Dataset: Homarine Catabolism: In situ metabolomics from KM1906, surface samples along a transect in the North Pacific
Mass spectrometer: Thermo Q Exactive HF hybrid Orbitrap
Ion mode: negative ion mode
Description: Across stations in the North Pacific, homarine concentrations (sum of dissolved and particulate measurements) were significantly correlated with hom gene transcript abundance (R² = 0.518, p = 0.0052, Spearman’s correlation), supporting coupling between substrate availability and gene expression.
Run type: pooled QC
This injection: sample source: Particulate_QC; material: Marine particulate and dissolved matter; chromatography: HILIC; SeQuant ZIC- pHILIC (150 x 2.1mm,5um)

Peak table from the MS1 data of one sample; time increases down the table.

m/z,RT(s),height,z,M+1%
300.979,374,2.1e5,-,-
471.943,374,2.1e5,-,-
195.906,374,6.9e4,-,-
276.932,374,5.2e4,-,-
95.975,375,1.8e5,-,-
159.066,375,4.6e4,-,-
114.935,376,1.8e5,-,-
288.909,376,8.8e4,-,-
234.921,376,5.4e4,-,-
132.056,377,2.5e5,-,-
130.040,377,1.1e5,-,-
238.127,377,1.0e5,-,-
148.051,377,7.1e4,-,-
143.070,377,6.1e4,-,-
163.061,377,6.0e4,-,-
146.024,377,5.8e4,-,-
100.039,377,4.8e4,-,-
212.240,378,1.2e5,-,-
87.008,378,6.1e4,-,-
227.057,378,5.9e4,-,-
211.912,378,2.9e5,-,-
94.931,378,9.2e4,-,-
134.035,378,8.9e4,-,-
95.028,378,6.7e4,-,-
61.969,378,6.3e4,-,-
107.035,379,3.3e5,-,-
145.051,379,1.9e5,-,-
65.013,379,1.4e5,-,-
150.066,379,8.8e4,-,-
326.188,379,7.0e4,-,-
173.957,380,2.6e5,-,-
120.056,381,1.2e5,-,-
105.045,381,8.8e4,-,-
114.935,382,1.9e5,-,-
257.925,382,4.7e4,-,-
286.912,384,1.7e5,-,-
265.148,384,8.7e4,-,-
112.998,384,5.9e4,-,-
88.039,384,4.6e4,-,-
95.975,385,1.9e5,-,-
292.892,385,1.8e5,-,-
199.007,385,1.4e5,-,-
244.131,385,5.1e4,-,-
313.931,386,2.4e5,-,-
310.902,386,2.3e5,-,-
93.017,386,5.7e4,-,-
208.934,387,3.3e5,-,-
272.883,387,7.8e4,-,-
311.902,387,5.0e4,-,-
411.090,388,6.9e4,-,-
164.035,388,6.4e4,-,-
212.016,389,1.2e5,-,-
194.939,390,1.3e5,-,-
72.992,391,7.7e4,-,-
215.082,391,6.2e4,-,-
174.954,392,1.9e5,-,-
194.905,393,3.0e5,-,-
114.935,393,1.6e5,-,-
155.946,393,9.8e4,-,-
170.027,393,5.3e4,-,-
93.019,393,4.9e4,-,-
114.019,394,7.0e4,-,-
78.966,395,2.3e5,-,-
105.045,395,1.1e5,-,-
111.055,395,7.3e4,-,-
118.040,395,6.5e4,-,-
81.045,395,5.6e4,-,-
107.024,395,4.7e4,-,-
201.112,396,7.1e4,-,-
129.055,396,5.5e4,-,-
125.994,398,3.6e5,-,-
65.013,398,1.3e5,-,-
378.930,398,9.8e4,-,-
150.066,398,9.3e4,-,-
227.077,398,8.7e4,-,-
188.092,398,8.4e4,-,-
160.061,398,8.4e4,-,-
131.035,398,5.2e4,-,-
100.039,398,5.1e4,-,-
171.102,398,5.0e4,-,-
269.249,399,5.8e4,-,-
157.086,399,5.0e4,-,-
454.911,400,1.1e5,-,-
146.024,400,7.1e4,-,-
63.961,401,9.2e4,-,-
123.901,402,8.8e4,-,-
100.984,404,1.9e5,-,-
61.115,404,1.4e5,-,-
78.918,404,4.9e4,-,-
212.235,405,1.5e5,-,-
175.061,405,5.7e4,-,-
61.017,406,1.4e5,-,-
300.953,406,1.3e5,-,-
92.024,406,8.0e4,-,-
117.018,406,6.8e4,-,-
139.937,406,5.8e4,-,-
164.971,407,9.2e4,-,-
115.003,408,7.6e4,-,-
128.993,408,5.9e4,-,-
114.935,409,1.7e5,-,-
146.972,409,9.5e4,-,-
111.055,409,6.6e4,-,-
212.018,410,1.4e5,-,-
272.972,410,1.1e5,-,-
94.962,410,6.1e4,-,-
198.954,410,5.7e4,-,-
131.090,411,8.8e4,-,-
61.036,411,6.8e4,-,-
201.113,411,6.5e4,-,-
81.952,411,6.3e4,-,-
300.980,413,3.1e5,-,-
156.943,413,7.3e4,-,-
150.016,414,7.6e4,-,-
168.014,414,6.8e4,-,-
112.998,415,5.6e4,-,-
300.962,416,7.2e4,-,-
103.039,416,6.8e4,-,-
146.024,416,5.4e4,-,-
61.017,417,2.5e5,-,-
212.132,417,1.5e5,-,-
123.055,417,1.3e5,-,-
199.007,417,7.5e4,-,-
171.066,417,7.4e4,-,-
241.217,417,7.0e4,-,-
78.918,417,6.3e4,-,-
284.134,418,6.6e4,-,-
91.021,419,2.7e5,-,-
194.939,419,8.7e4,-,-
202.968,419,6.9e4,-,-
91.029,420,3.5e5,-,-
73.028,420,3.1e5,-,-
143.107,420,2.9e5,-,-
82.029,420,2.9e5,-,-
132.056,420,2.6e5,-,-
68.013,420,2.5e5,-,-
82.040,420,2.5e5,-,-
86.024,420,2.1e5,-,-
110.035,420,1.9e5,-,-
148.043,420,1.8e5,-,-
92.024,420,1.8e5,-,-
65.997,420,1.8e5,-,-
65.013,420,1.7e5,-,-
227.071,420,1.2e5,-,-
87.008,420,8.6e4,-,-
238.127,420,7.5e4,-,-
111.019,420,7.5e4,-,-
129.055,420,6.7e4,-,-
123.951,420,5.8e4,-,-
61.017,421,2.0e5,-,-
146.972,421,6.4e4,-,-
283.130,422,3.7e5,-,-
297.153,422,7.0e4,-,-
94.997,422,4.7e4,-,-
170.996,423,1.3e5,-,-
123.901,423,9.0e4,-,-
182.049,423,8.6e4,-,-
155.001,424,4.2e5,-,-
102.055,424,1.7e5,-,-
471.943,424,1.7e5,-,-
122.975,424,1.6e5,-,-
560.876,424,9.2e4,-,-
158.016,424,6.0e4,-,-
96.959,425,2.8e5,-,-
165.018,425,1.3e5,-,-
61.017,426,3.3e5,-,-
137.940,426,2.2e5,-,-
156.943,426,7.4e4,-,-
212.019,427,1.5e5,-,-
155.082,427,1.5e5,-,-
339.200,427,8.1e4,-,-
81.952,427,5.4e4,-,-
109.005,428,1.4e5,-,-
115.033,428,1.1e5,-,-
112.998,428,6.8e4,-,-
212.937,428,4.7e4,-,-
96.984,429,2.3e5,-,-
95.983,429,1.0e5,-,-
150.937,429,5.5e4,-,-
136.957,430,7.2e4,-,-
81.045,430,6.1e4,-,-
90.970,430,4.4e5,-,-
151.062,430,2.1e5,-,-
215.082,430,6.8e4,-,-
143.107,431,2.4e5,-,-
299.956,431,1.2e5,-,-
339.904,431,9.5e4,-,-
188.092,431,8.7e4,-,-
120.056,431,8.6e4,-,-
109.941,431,7.3e4,-,-
125.990,432,2.1e5,-,-
378.930,432,1.2e5,-,-
78.918,433,2.3e5,-,-
292.892,433,7.8e4,-,-
135.035,433,6.1e4,-,-
131.090,434,6.7e4,-,-
146.972,435,6.8e4,-,-
228.070,436,1.1e5,-,-
105.045,436,8.7e4,-,-
117.018,436,7.1e4,-,-
61.036,436,5.6e4,-,-
